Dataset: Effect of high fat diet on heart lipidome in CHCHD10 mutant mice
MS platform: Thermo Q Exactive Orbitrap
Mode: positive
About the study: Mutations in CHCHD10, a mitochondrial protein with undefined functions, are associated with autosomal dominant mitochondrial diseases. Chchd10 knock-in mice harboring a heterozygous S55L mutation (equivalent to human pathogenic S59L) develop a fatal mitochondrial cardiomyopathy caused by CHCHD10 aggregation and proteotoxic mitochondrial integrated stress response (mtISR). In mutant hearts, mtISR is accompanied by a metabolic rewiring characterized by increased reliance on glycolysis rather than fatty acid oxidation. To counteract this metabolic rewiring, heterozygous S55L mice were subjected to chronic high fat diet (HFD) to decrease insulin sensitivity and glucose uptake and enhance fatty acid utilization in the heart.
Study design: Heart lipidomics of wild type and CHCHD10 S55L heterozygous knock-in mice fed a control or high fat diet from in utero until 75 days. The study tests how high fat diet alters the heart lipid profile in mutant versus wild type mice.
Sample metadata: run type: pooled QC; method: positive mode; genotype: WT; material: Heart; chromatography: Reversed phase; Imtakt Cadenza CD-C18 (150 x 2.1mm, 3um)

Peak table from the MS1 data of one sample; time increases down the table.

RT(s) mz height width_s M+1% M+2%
1348 627.5349 8.7e5 15 - -
1348 840.6821 6.4e5 7 - -
1348 881.4720 5.3e5 7 - -
1348 908.7342 4.8e5 21 - -
1349 723.7320 3.8e6 7 55 -
1349 1030.8044 3.4e6 12 63 -
1349 625.6320 3.3e6 8 27 -
1349 726.6380 3.0e6 8 46 -
1349 796.6323 2.8e6 9 - -
1349 888.7652 2.2e6 14 51 -
1349 718.6343 2.2e6 16 59 -
1349 813.6555 2.0e6 9 - -
1349 673.5173 9.7e5 8 - -
1349 742.6328 9.7e5 8 - -
1349 1170.8519 6.9e5 8 91 -
1349 1016.8015 6.5e5 11 - -
1349 857.7135 6.4e5 11 - -
1349 698.6641 4.7e5 7 - -
1349 477.4450 4.7e5 5 - -
1349 784.6995 4.3e5 12 - -
1349 660.9524 4.3e5 18 - -
1350 737.7482 3.4e6 7 58 -
1350 680.6638 1.5e6 7 56 -
1350 694.6827 1.4e6 8 48 -
1350 600.6060 1.4e6 9 30 -
1350 651.5314 1.3e6 8 - -
1350 658.6112 1.1e6 5 - -
1350 695.5021 6.5e5 7 - -
1350 1028.7908 5.6e5 11 - -
1350 840.7260 5.1e5 5 - -
1350 990.7866 4.4e5 5 - -
1352 700.6234 3.6e6 8 49 -
1352 1058.8144 3.5e6 9 65 18
1352 608.6693 2.9e6 8 51 -
1352 1075.8401 1.3e6 8 59 -
1352 665.5879 7.8e5 8 - -
1352 915.7821 7.4e5 16 - -
1352 909.7914 6.6e5 24 55 -
1352 960.8189 4.0e5 12 - -
1353 798.6424 6.6e6 14 57 17
1353 656.5813 4.8e6 8 - -
1353 734.6286 4.6e6 10 57 16
1353 659.5950 2.5e6 15 51 -
1353 547.4720 2.2e6 8 41 -
1353 858.7176 2.2e6 14 64 -
1353 934.8047 1.9e6 27 60 -
1353 676.6225 1.6e6 8 42 -
1353 1078.8181 8.6e5 8 49 -
1353 409.3310 6.3e5 4 - -
1353 674.5222 4.6e5 9 - -
1353 778.6902 3.9e5 5 - -
1354 920.3101 4.8e6 10 - -
1354 921.3110 4.8e6 10 75 46
1356 1169.7390 1.7e6 11 86 -
1356 908.7860 1.0e6 50 - -
1356 870.7267 7.2e5 21 - -
1356 1054.2935 6.3e5 7 68 -
1356 909.7355 4.1e5 15 - -
1357 833.4713 4.2e6 13 48 -
1357 617.5125 4.0e6 14 47 13
1357 850.4983 2.5e6 14 - -
1357 851.4784 1.6e6 13 61 22
1357 1187.7503 9.4e5 8 60 -
1359 337.2732 4.4e6 23 25 -
1359 781.4578 3.9e6 9 47 -
1359 1034.8155 1.9e6 11 73 27
1359 782.6846 1.4e6 14 60 -
1359 754.6507 1.1e6 10 55 -
1359 367.3203 8.5e5 10 - -
1359 395.3519 7.4e5 10 - -
1359 900.7404 6.1e5 7 - -
1360 633.5803 3.1e6 10 49 -
1360 808.7021 2.7e6 14 50 -
1360 341.3046 2.5e6 13 26 -
1360 784.6418 1.7e6 9 57 -
1360 874.7224 1.3e6 13 76 -
1360 370.4040 8.6e5 9 - -
1360 728.6523 8.2e5 17 53 -
1360 1051.8403 6.2e5 9 - -
1360 658.6469 5.6e5 8 54 -
1360 1180.9094 5.3e5 6 90 -
1362 649.5167 9.2e6 35 45 -
1362 642.6027 7.6e6 10 43 11
1362 634.5404 3.6e6 27 45 -
1362 720.6496 3.1e6 10 50 14
1362 685.6111 2.7e6 10 45 16
1362 702.6378 1.9e6 10 49 -
1362 369.3358 1.2e6 9 - -
1362 676.6581 1.0e6 11 62 -
1362 651.5899 7.9e5 10 37 -
1362 1014.7867 7.0e5 13 85 -
1363 620.7062 6.8e6 10 50 11
1363 607.5643 3.9e6 10 46 -
1363 565.5540 1.5e6 10 43 -
1363 587.5044 1.4e6 10 47 -
1363 869.7230 9.1e5 18 - -
1363 682.6698 8.7e5 13 48 -
1363 895.7382 6.8e5 21 63 -
1363 639.6486 6.5e5 10 - -
1363 1010.8150 6.1e5 8 - -
